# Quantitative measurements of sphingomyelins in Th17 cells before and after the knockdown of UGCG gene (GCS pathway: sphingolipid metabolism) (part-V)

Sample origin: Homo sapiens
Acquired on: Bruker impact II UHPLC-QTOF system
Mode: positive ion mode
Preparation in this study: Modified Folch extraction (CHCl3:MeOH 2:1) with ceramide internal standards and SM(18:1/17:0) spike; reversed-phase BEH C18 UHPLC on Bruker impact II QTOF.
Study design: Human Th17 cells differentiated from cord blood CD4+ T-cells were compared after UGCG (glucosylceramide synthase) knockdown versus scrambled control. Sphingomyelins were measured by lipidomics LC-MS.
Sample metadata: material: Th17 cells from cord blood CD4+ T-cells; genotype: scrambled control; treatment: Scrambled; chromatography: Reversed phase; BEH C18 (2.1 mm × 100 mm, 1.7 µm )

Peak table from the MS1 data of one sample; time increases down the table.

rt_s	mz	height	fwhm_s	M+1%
407	808.486	9.6e3	4	48
407	631.570	5.4e3	5	49
407	830.468	4.9e3	4	42
407	797.587	4.7e3	4	-
407	647.545	4.6e3	5	37
407	782.614	4.6e3	3	31
407	867.499	3.9e3	5	51
407	858.515	3.0e3	5	49
407	310.232	2.4e3	70	-
407	875.466	2.3e3	5	72
407	714.583	2.2e3	5	65
407	756.548	2.0e3	6	51
407	371.314	1.9e3	5	-
407	804.625	1.8e3	8	-
407	870.407	1.4e3	3	-
407	742.277	1.4e3	4	-
407	794.637	1.3e3	4	66
407	855.485	1.3e3	3	73
407	874.488	1.2e3	3	-
407	671.510	1.1e3	3	-
407	760.537	1.0e3	4	-
407	841.479	1.0e3	3	-
407	688.581	9.8e2	3	-
408	609.589	8.8e3	4	47
408	846.442	6.2e3	4	54
408	806.502	4.4e3	5	44
408	853.484	2.1e3	4	-
408	795.566	2.0e3	9	-
408	709.511	1.9e3	5	49
408	889.481	1.8e3	4	60
408	824.610	1.8e3	10	-
408	828.643	1.7e3	5	54
408	821.556	1.7e3	4	56
408	926.501	1.5e3	4	-
408	943.452	1.5e3	3	-
408	725.508	1.2e3	8	-
408	821.595	1.1e3	13	-
408	741.523	1.0e3	5	-
408	817.570	1.0e3	12	-
408	589.456	9.7e2	5	-
408	682.549	9.7e2	6	-
408	776.611	1.0e4	5	48
408	742.531	8.6e3	4	43
408	764.519	2.2e3	3	56
408	655.500	1.8e3	9	-
408	712.603	1.3e3	5	-
408	371.237	1.3e3	11	-
408	577.331	1.3e3	16	-
408	690.619	1.2e3	4	-
408	412.263	1.1e3	21	-
408	513.142	1.0e3	9	-
408	511.144	9.7e2	9	-
408	851.624	9.6e2	8	-
409	713.525	5.6e3	52	-
409	579.530	3.9e3	4	40
409	758.508	1.7e3	3	-
409	728.597	1.2e3	25	-
409	428.237	1.1e3	6	-
409	745.542	1.0e3	6	-
409	794.562	3.8e3	9	-
409	577.455	2.1e3	5	57
409	387.231	1.7e3	51	-
409	806.601	1.6e3	5	-
409	430.178	1.2e3	15	-
409	439.377	1.2e3	10	-
410	802.627	5.4e3	7	58
410	738.619	1.6e3	5	-
410	690.538	1.2e3	5	-
410	739.622	1.2e3	4	-
410	645.539	1.2e3	4	-
410	695.497	1.0e3	6	-
410	824.645	1.0e3	4	-
410	637.464	9.8e2	11	-
410	662.567	1.1e4	4	51
410	667.522	1.0e4	4	46
410	593.430	4.2e3	6	48
410	707.463	3.0e3	4	55
410	530.511	1.7e3	4	-
410	777.540	1.5e3	10	-
410	513.484	1.2e3	3	-
410	660.428	1.2e3	5	-
411	429.237	5.7e3	69	-
411	756.629	2.5e3	5	52
411	669.435	1.8e3	5	57
411	745.635	1.5e3	4	-
411	335.042	1.3e3	16	-
411	366.137	1.3e3	6	-
411	646.406	1.0e3	9	-
411	680.428	1.3e3	9	-
411	566.247	1.2e3	3	-
412	571.215	1.1e4	4	35
412	562.249	3.9e3	4	26
412	517.292	2.3e3	4	28
412	411.395	1.4e3	3	-
412	428.422	1.3e3	4	-
412	527.431	1.0e3	8	-
412	391.335	9.8e2	16	-
412	581.244	9.8e3	4	32
412	814.682	5.2e3	6	-
412	585.241	2.1e3	4	-
412	291.016	1.3e3	9	-
412	636.635	1.3e3	5	-
412	273.006	1.1e3	10	-
413	787.661	4.4e3	6	-
413	413.263	3.6e3	69	-
413	825.613	1.0e3	10	-
413	720.584	2.8e3	10	-
414	798.595	8.6e3	4	47
414	826.664	2.0e3	7	63
414	1040.324	1.8e3	4	82
414	812.588	1.5e3	5	-
414	831.688	1.8e3	9	-
414	742.613	1.1e3	10	-
414	825.678	1.1e3	6	-
414	384.103	1.0e3	16	-
414	745.537	9.7e2	5	-
415	799.663	1.1e4	5	70
415	603.523	5.6e3	5	41
415	683.462	2.7e3	7	45
415	796.613	1.7e3	6	56
415	698.588	1.6e3	9	52
415	621.539	1.6e3	5	-
415	535.504	1.1e3	7	-
415	803.554	1.1e3	8	70
415	588.547	3.6e3	7	-
415	549.482	3.3e3	5	33
415	646.593	2.2e3	4	43
415	623.615	1.2e3	3	-
415	776.576	1.1e3	10	-
416	509.489	2.9e3	4	39
416	565.455	2.7e3	5	54
416	699.457	2.6e3	5	52
416	527.498	9.7e2	3	-
416	657.447	6.1e3	4	50
416	685.529	4.9e3	5	-
416	770.598	4.3e3	4	52
416	595.525	4.2e3	4	43
416	786.574	2.7e3	6	69
416	311.254	1.5e3	8	-
416	679.475	1.3e3	48	50
416	319.282	1.2e3	16	-
416	285.240	1.0e3	3	-
417	761.647	8.7e3	5	49
417	339.286	5.9e3	5	24
417	681.581	4.0e3	9	33
417	399.323	3.0e3	6	38
417	619.445	1.4e3	3	-
417	714.467	1.1e3	2	-
417	432.277	9.8e2	23	-
417	703.510	2.7e3	11	-
417	341.302	2.1e3	6	-
417	828.686	1.5e3	4	-
417	589.551	1.4e3	9	-
417	576.500	1.1e3	9	-
417	651.529	1.0e3	9	-
418	569.508	2.6e3	5	47
418	831.348	2.4e3	4	55
418	829.444	2.2e3	4	-
418	695.552	1.5e3	12	57
418	777.362	1.3e3	4	-
418	792.490	1.2e3	4	-
418	752.552	7.3e3	5	-
418	832.407	4.9e3	4	53
418	777.413	3.5e3	4	40
418	866.521	3.4e3	5	50
418	860.321	3.3e3	4	85
418	667.503	2.8e3	6	43
418	831.320	2.3e3	3	-
418	933.468	2.2e3	4	53
418	782.465	2.2e3	4	62
418	833.318	2.1e3	3	-
418	778.567	2.0e3	7	-
418	829.350	1.9e3	5	59
418	831.452	1.7e3	5	68
418	936.757	1.7e3	7	-
418	768.528	1.6e3	4	46
418	937.465	1.4e3	4	63
418	833.467	1.3e3	5	-
418	841.332	1.3e3	2	-
418	791.429	1.3e3	4	-
418	839.333	1.2e3	3	-
418	919.453	1.1e3	3	-
418	880.610	9.6e2	9	-
419	773.648	1.1e4	5	-
419	868.673	6.9e3	6	60
419	706.592	5.3e3	7	-
419	1054.638	4.1e3	4	77
419	951.478	2.9e3	5	61
419	774.534	2.3e3	5	45
419	575.497	2.1e3	8	-
419	805.444	1.7e3	5	66
419	797.440	1.4e3	4	-
419	864.638	1.3e3	6	-
419	894.328	1.2e3	2	-
419	793.336	1.2e3	3	-
419	601.514	1.1e3	8	-
419	893.477	1.1e3	4	-
419	896.328	1.1e3	3	-
419	865.324	9.9e2	4	-
419	680.578	8.2e3	10	-
